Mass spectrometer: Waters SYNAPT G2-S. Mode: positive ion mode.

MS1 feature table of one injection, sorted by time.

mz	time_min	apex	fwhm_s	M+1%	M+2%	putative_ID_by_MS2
144.992	0.57	1.1e4	17	-	-
143.041	0.57	3.5e3	34	-	-
170.092	0.63	1.5e5	12	-	-
164.922	0.63	8.6e4	21	-	-
156.077	0.63	1.0e4	29	-	-
136.931	0.63	7.2e3	29	-	-
130.086	0.63	4.7e3	34	-	-
142.948	0.63	4.7e3	17	-	-
114.066	0.71	8.0e5	21	-	-
144.102	0.71	1.4e5	17	-	-	C7H14NO2+
166.084	0.71	6.6e3	21	-	-
215.016	0.77	2.9e5	12	-	-
236.998	0.77	4.9e4	17	-	-
100.076	0.77	2.2e4	24	-	-
252.972	0.77	1.6e4	12	-	-
217.154	0.77	8.5e3	12	-	-
132.987	0.77	6.9e3	17	-	-
123.056	0.77	5.6e3	24	-	-
212.103	0.77	5.5e3	17	-	-
169.060	0.77	4.1e3	12	-	-
157.097	0.77	3.4e3	12	-	-
314.084	0.77	3.1e3	17	-	-
114.055	0.77	3.1e3	24	-	-
211.106	0.77	2.9e3	17	-	-
156.102	0.77	2.8e3	17	-	-
114.092	0.77	2.1e3	12	-	-
230.122	0.77	1.9e3	17	-	-
259.092	0.77	1.8e3	12	-	-
129.066	0.77	1.8e3	12	-	-
124.087	0.77	1.7e3	29	-	-
170.080	0.77	1.7e3	29	-	-
127.051	0.77	1.7e3	17	-	-
152.032	0.86	1.8e4	13	-	-
169.035	0.86	1.7e4	13	-	-
130.050	0.86	9.3e3	20	-	-
142.086	0.86	8.6e3	20	-	-
187.108	0.86	2.9e3	20	-	-
255.094	0.86	2.8e3	13	-	-
226.069	0.86	2.5e3	13	-	-
144.066	0.86	1.8e3	17	-	-
124.076	0.86	1.7e3	29	-	-
367.062	0.91	1.5e4	12	-	-
137.046	0.91	1.3e4	20	-	-
353.083	0.91	8.1e3	15	14	-
261.093	0.91	7.8e3	12	-	-
325.052	0.91	6.0e3	15	-	-
368.152	0.91	5.7e3	17	-	-
181.072	0.91	5.4e3	17	-	-
127.039	0.91	4.2e3	20	-	-
137.060	0.91	4.1e3	15	-	-
199.021	0.91	2.9e3	15	-	-
150.055	0.91	2.4e3	20	-	-
110.035	0.91	2.1e3	15	-	-
269.073	0.91	2.0e3	17	-	-
160.096	0.91	1.6e3	17	-	-
229.032	0.91	1.6e3	28	-	-
369.058	0.91	1.6e3	15	-	-
166.072	1.00	7.6e4	15	8	-	C6H8N5O+
273.057	1.00	1.6e4	24	14	-
220.118	1.00	6.6e3	29	-	-
230.185	1.00	6.6e3	12	-	-
231.144	1.00	6.2e3	12	-	-
215.139	1.00	5.5e3	20	-	-
149.046	1.00	5.2e3	12	-	-
248.148	1.00	5.2e3	17	-	-
184.058	1.00	4.5e3	15	-	-
201.955	1.00	4.2e3	25	-	-
168.113	1.00	3.9e3	15	-	-
215.054	1.00	3.9e3	24	-	-
180.051	1.00	3.6e3	20	-	-
295.039	1.00	3.2e3	20	-	-
124.050	1.00	2.8e3	15	-	-
233.065	1.00	1.7e3	29	-	-
160.108	1.05	2.9e4	12	-	-
247.128	1.05	2.7e4	17	11	-
202.118	1.05	2.1e4	17	10	-
235.118	1.05	1.5e4	17	-	-
344.057	1.05	1.2e4	12	14	-
118.086	1.05	1.2e4	20	-	-
262.127	1.05	9.8e3	17	-	-
136.076	1.05	9.4e3	17	-	-
240.084	1.05	8.6e3	17	-	-
172.097	1.05	8.4e3	17	-	-
222.073	1.05	7.1e3	17	-	-
182.081	1.05	7.0e3	20	-	-
165.054	1.05	6.8e3	20	-	-
216.032	1.05	6.0e3	12	-	-
262.037	1.05	6.0e3	12	-	-
269.110	1.05	5.9e3	17	-	-
123.044	1.05	5.5e3	17	-	-
230.102	1.05	4.9e3	17	-	-
119.049	1.05	4.3e3	17	-	-
200.091	1.05	3.7e3	17	-	-
306.000	1.05	3.6e3	12	-	-
212.052	1.05	3.1e3	12	-	-
184.096	1.05	3.1e3	20	-	-
101.060	1.05	3.0e3	12	-	-
147.044	1.05	3.0e3	17	-	-
180.102	1.05	2.5e3	17	-	-
194.079	1.05	1.9e3	25	-	-
357.102	1.05	1.7e3	17	-	-
303.069	1.05	1.7e3	24	-	-
122.026	1.05	1.6e3	20	-	-
227.138	1.05	1.6e3	29	-	-
184.108	1.05	1.6e3	37	-	-
284.019	1.11	6.0e3	12	-	-
384.114	1.11	5.5e3	44	-	-	C14H18N5O8+
110.060	1.11	5.5e3	12	-	-
384.186	1.11	4.3e3	25	23	-
274.102	1.11	3.2e3	24	-	-
182.128	1.11	3.2e3	15	-	-
256.092	1.11	2.9e3	25	-	-
199.107	1.11	2.6e3	25	-	-
204.063	1.11	2.6e3	15	-	-
379.084	1.11	2.4e3	25	31	-
238.092	1.11	2.4e3	12	-	-
288.143	1.11	2.4e3	28	-	-
213.123	1.11	2.2e3	28	-	-
143.034	1.11	2.0e3	15	-	-
271.140	1.11	1.9e3	12	-	-
269.159	1.11	1.7e3	15	-	-
241.154	1.19	3.5e4	33	13	2
231.083	1.19	8.7e3	37	-	-
125.023	1.19	5.4e3	21	-	-
121.065	1.19	5.1e3	17	-	-
112.051	1.19	4.4e3	34	-	-
252.072	1.19	3.9e3	40	-	-
253.115	1.19	3.8e3	20	-	-
181.097	1.19	3.3e3	24	-	-
311.122	1.19	3.2e3	20	-	-
167.032	1.19	2.7e3	13	-	-
185.066	1.19	2.5e3	20	-	-
198.073	1.19	2.5e3	20	-	-
366.176	1.19	2.3e3	17	-	-
300.050	1.19	2.1e3	17	-	-
170.092	1.25	4.6e4	17	8	-
171.063	1.25	1.1e4	13	-	-
245.160	1.25	4.5e3	17	-	-
193.045	1.25	3.1e3	17	-	-
267.076	1.25	2.8e3	20	-	-
185.042	1.25	1.9e3	17	-	-
169.134	1.25	1.9e3	24	-	-
174.124	1.33	4.2e4	21	8	-
136.039	1.33	1.4e4	17	-	-
311.080	1.33	7.6e3	168	-	-
226.154	1.33	4.7e3	17	-	-	C11H20N3O2+
175.048	1.33	3.1e3	17	-	-
209.128	1.33	2.4e3	20	-	-
173.079	1.39	1.6e5	17	6	-
153.066	1.39	9.6e4	17	7	-
120.081	1.39	6.8e4	17	8	-	C8H10N+
276.144	1.39	3.1e4	17	-	-
154.050	1.39	2.3e4	13	-	-
166.086	1.39	9.6e3	17	-	-
343.063	1.39	8.4e3	17	-	-
103.054	1.39	6.9e3	17	-	-
140.082	1.39	4.8e3	25	-	-
189.044	1.39	4.3e3	17	-	-
235.049	1.39	3.2e3	17	-	-
251.136	1.39	2.2e3	17	-	-
365.043	1.39	2.0e3	13	-	-
195.076	1.39	1.7e3	17	-	-
166.050	1.47	2.5e4	15	-	-
182.067	1.47	2.4e4	12	-	-
203.082	1.47	1.9e4	15	16	-
184.060	1.47	1.8e4	15	-	-
218.139	1.47	1.7e4	15	-	-
239.100	1.47	1.3e4	12	-	-
187.057	1.47	8.8e3	15	-	-
168.063	1.47	7.9e3	20	-	-
148.039	1.47	7.9e3	15	-	-
130.065	1.47	6.6e3	15	-	-
145.050	1.47	5.6e3	15	-	-
157.076	1.47	5.3e3	15	-	-
158.060	1.47	4.5e3	15	-	-
256.117	1.47	2.9e3	20	-	-
159.065	1.47	2.8e3	15	-	-
158.081	1.47	2.3e3	15	-	-
186.056	1.47	2.0e3	12	-	-
244.061	1.47	2.0e3	40	-	-
257.113	1.53	2.2e4	17	11	-	C11H17N2O5+
260.149	1.53	1.9e4	17	13	-
279.094	1.53	3.0e3	55	-	-
212.103	1.53	2.2e3	17	-	-
322.038	1.53	2.1e3	20	-	-
243.084	1.53	1.8e3	37	-	-
136.062	1.58	1.2e4	12	-	-
249.084	1.58	7.3e3	15	-	-
227.103	1.58	7.0e3	15	-	-
197.042	1.58	2.0e3	15	-	-
290.160	1.67	9.4e4	20	14	2
262.165	1.67	5.4e4	17	-	-
303.095	1.67	1.3e4	17	-	-
150.092	1.67	7.7e3	17	-	-
193.045	1.67	6.8e3	20	-	-
233.113	1.67	4.8e3	12	-	-
187.108	1.67	4.3e3	17	-	-
209.092	1.67	2.3e3	37	-	-
292.085	1.67	1.8e3	29	-	-
244.129	1.67	1.7e3	12	-	-
357.079	1.67	1.6e3	20	-	-
367.150	1.72	1.8e5	26	-	-	C17H23N2O7+
180.088	1.72	1.6e5	17	-	-
167.057	1.72	6.1e4	13	-	-
182.079	1.72	3.3e4	12	-	-
171.064	1.72	3.1e4	22	-	-
312.129	1.72	2.4e4	17	-	-
223.105	1.72	1.3e4	26	-	-
334.186	1.72	1.0e4	17	-	-
124.040	1.72	9.2e3	33	-	-
172.097	1.72	8.6e3	29	-	-
240.084	1.72	7.8e3	17	-	-
245.149	1.72	6.9e3	17	-	-
183.078	1.72	6.5e3	17	-	-
251.102	1.72	6.4e3	41	-	-
156.078	1.72	4.1e3	29	-	-
201.074	1.72	4.0e3	17	-	-
165.066	1.72	3.9e3	26	-	-
210.076	1.72	3.1e3	22	-	-
213.075	1.72	2.5e3	24	-	-
232.086	1.72	2.3e3	20	-	-
120.081	1.81	1.0e5	17	8	-	C8H10N+
221.092	1.81	2.7e4	17	11	-
206.044	1.81	2.5e4	26	-	-
367.063	1.81	1.7e4	21	-	-
153.054	1.81	1.7e4	14	-	-
175.087	1.81	1.7e4	17	-	-
107.049	1.81	1.7e4	17	-	-
240.123	1.81	1.2e4	14	20	-
169.097	1.81	1.2e4	17	-	-
103.055	1.81	1.2e4	17	-	-
254.102	1.81	8.7e3	17	-	-
164.107	1.81	7.2e3	17	-	-
198.076	1.81	6.9e3	21	-	-
417.100	1.81	6.8e3	12	-	-
256.118	1.81	6.6e3	21	-	-
253.116	1.81	6.6e3	29	-	-
273.058	1.81	6.6e3	22	-	-
327.068	1.81	6.2e3	29	-	-
178.050	1.81	5.7e3	17	-	-
224.091	1.81	5.4e3	14	-	-
199.108	1.81	5.4e3	12	-	-
194.118	1.81	5.2e3	17	-	-
208.097	1.81	4.8e3	29	-	-
182.118	1.81	4.6e3	29	-	-
100.076	1.81	3.9e3	17	-	-
375.223	1.81	3.1e3	29	-	-
295.088	1.81	2.9e3	20	-	-
129.055	1.81	2.5e3	17	-	-
230.101	1.81	2.1e3	38	-	-
247.129	1.87	4.6e5	12	-	-	C10H19N2O5+
220.118	1.87	3.1e5	14	9	1
201.124	1.87	2.0e5	17	-	-
184.097	1.87	5.6e4	14	-	-
302.160	1.87	5.2e4	14	-	-
197.067	1.87	4.5e4	17	-	-
132.102	1.87	3.3e4	12	-	-
132.045	1.87	3.0e4	12	-	-
279.134	1.87	2.5e4	24	-	-
229.118	1.87	2.4e4	17	-	-
173.081	1.87	2.2e4	17	-	-
237.123	1.87	1.8e4	17	-	-
218.042	1.87	1.7e4	26	11	-
381.079	1.87	1.4e4	21	-	-
255.134	1.87	1.2e4	12	-	-
269.111	1.87	9.8e3	17	-	-
274.164	1.87	9.5e3	21	-	-
249.134	1.87	6.8e3	17	-	-
165.055	1.87	6.2e3	17	-	-
183.113	1.87	5.5e3	21	-	-
217.104	1.87	4.8e3	17	-	-
215.139	1.87	4.5e3	21	-	-
196.096	1.87	4.1e3	24	-	-
326.159	1.87	3.4e3	24	-	-
125.071	1.87	3.2e3	21	-	-
178.087	1.87	3.2e3	17	-	-
160.097	1.87	3.2e3	17	-	-
285.144	1.87	3.1e3	24	-	-
104.050	1.87	3.1e3	26	-	-
141.091	1.87	2.6e3	21	-	-
190.087	1.87	2.5e3	33	-	-
299.109	1.87	2.4e3	24	-	-
138.092	1.87	2.3e3	24	-	-
330.166	1.87	2.2e3	16	-	-
123.081	1.87	2.0e3	38	-	-
393.169	1.87	1.7e3	24	-	-
188.070	1.95	6.8e5	12	-	-
181.072	1.95	5.9e5	12	-	-
337.052	1.95	3.2e5	21	-	-
146.060	1.95	2.4e5	16	8	-
121.029	1.95	2.2e5	16	8	-
205.097	1.95	1.3e5	21	-	-
118.065	1.95	6.2e4	16	-	-
139.039	1.95	3.7e4	16	-	-
170.060	1.95	3.2e4	26	-	-
196.060	1.95	2.6e4	12	-	-
199.021	1.95	2.4e4	24	-	-
143.072	1.95	2.3e4	21	-	-
132.080	1.95	1.5e4	21	-	-
195.113	1.95	1.4e4	16	-	-
185.128	1.95	1.1e4	16	-	-
141.055	1.95	1.0e4	16	-	-
204.086	1.95	1.0e4	16	-	-
126.091	1.95	1.0e4	16	-	-
115.054	1.95	9.7e3	34	-	-
304.150	1.95	7.9e3	12	-	-
283.127	1.95	6.7e3	26	-	-
157.084	1.95	6.3e3	21	-	-
160.076	1.95	6.1e3	16	-	-
297.143	1.95	4.7e3	29	-	-
213.123	1.95	4.1e3	26	-	-
150.055	1.95	3.7e3	24	-	-
286.139	1.95	3.4e3	21	-	-
234.076	1.95	2.9e3	26	-	-
238.107	1.95	2.7e3	34	-	-
110.071	1.95	2.7e3	26	-	-
162.023	1.95	1.9e3	24	-	-
155.070	1.95	1.8e3	43	-	-
218.081	1.95	1.7e3	29	-	-
128.071	1.95	1.6e3	29	-	-
162.055	2.01	1.2e5	17	-	-	C9H8NO2+
316.175	2.01	1.2e5	17	-	-
281.112	2.01	6.7e4	21	-	-
211.057	2.01	4.3e4	17	-	-
235.107	2.01	2.5e4	17	-	-
166.086	2.01	2.0e4	26	-	-
333.115	2.01	2.0e4	29	16	-
151.039	2.01	1.5e4	12	-	-
319.135	2.01	1.3e4	24	-	-
309.141	2.01	9.3e3	12	-	-
259.114	2.01	6.5e3	21	-	-
137.060	2.01	6.3e3	21	-	-
212.091	2.01	6.1e3	26	-	-
267.133	2.01	5.9e3	21	-	-
401.141	2.01	4.6e3	45	-	-
255.083	2.01	4.4e3	21	-	-
318.100	2.01	3.8e3	12	-	-
176.071	2.01	3.1e3	29	-	-
197.079	2.01	3.0e3	21	-	-
236.092	2.01	2.9e3	33	-	-
194.081	2.01	2.8e3	34	-	-
258.077	2.01	2.8e3	17	-	-
167.070	2.01	2.7e3	21	-	-
197.092	2.01	2.5e3	26	-	-
277.117	2.01	2.4e3	16	-	-
257.100	2.01	2.3e3	16	-	-
154.086	2.01	2.3e3	33	-	-
215.088	2.01	2.3e3	29	-	-
266.101	2.01	2.2e3	29	-	-
339.068	2.01	2.2e3	34	-	-
207.112	2.01	1.9e3	24	-	-
299.160	2.01	1.9e3	43	-	-
289.125	2.01	1.6e3	21	-	-
197.128	2.07	2.1e4	16	-	-
288.180	2.07	1.8e4	21	-	-
209.128	2.07	1.4e4	24	-	-
346.221	2.07	1.4e4	24	-	-
127.039	2.07	1.4e4	24	-	-
210.112	2.07	1.1e4	21	-	-
134.096	2.07	1.0e4	30	-	-
252.084	2.07	8.2e3	16	-	-
385.145	2.07	7.4e3	16	-	-
116.071	2.07	7.0e3	29	-	-
427.156	2.07	6.8e3	16	-	-
387.161	2.07	5.9e3	16	-	-
325.126	2.07	4.6e3	24	-	-
147.044	2.07	4.5e3	35	-	-
169.134	2.07	4.4e3	21	-	-
151.075	2.07	4.0e3	16	-	-
425.140	2.07	3.9e3	16	-	-
403.155	2.07	3.9e3	16	-	-
179.070	2.07	3.7e3	33	-	-
328.140	2.07	3.0e3	21	-	-
227.138	2.07	3.0e3	24	-	-
241.118	2.07	2.6e3	34	-	-
122.027	2.07	2.2e3	29	-	-
357.115	2.07	2.1e3	46	-	-
105.070	2.07	1.9e3	53	-	-
273.093	2.07	1.9e3	29	-	-
119.049	2.07	1.8e3	29	-	-
300.155	2.07	1.6e3	21	-	-
263.138	2.16	1.2e4	17	-	-
225.072	2.16	7.7e3	17	-	-
192.066	2.16	6.9e3	21	-	-
183.065	2.16	5.7e3	29	-	-
135.117	2.16	4.4e3	24	-	-
152.070	2.16	4.4e3	17	-	-
149.060	2.16	4.2e3	24	-	-
383.129	2.16	4.2e3	17	-	-
393.077	2.16	3.7e3	22	-	-
149.096	2.16	3.6e3	17	-	-
306.136	2.16	3.3e3	22	-	-
107.086	2.16	3.3e3	21	-	-
181.085	2.16	3.0e3	46	-	-
164.037	2.16	2.8e3	21	-	-
174.055	2.16	2.5e3	30	-	-
429.169	2.16	2.2e3	29	-	-
139.075	2.16	2.1e3	35	-	-
209.116	2.16	2.0e3	38	-	-
167.107	2.16	1.9e3	50	-	-
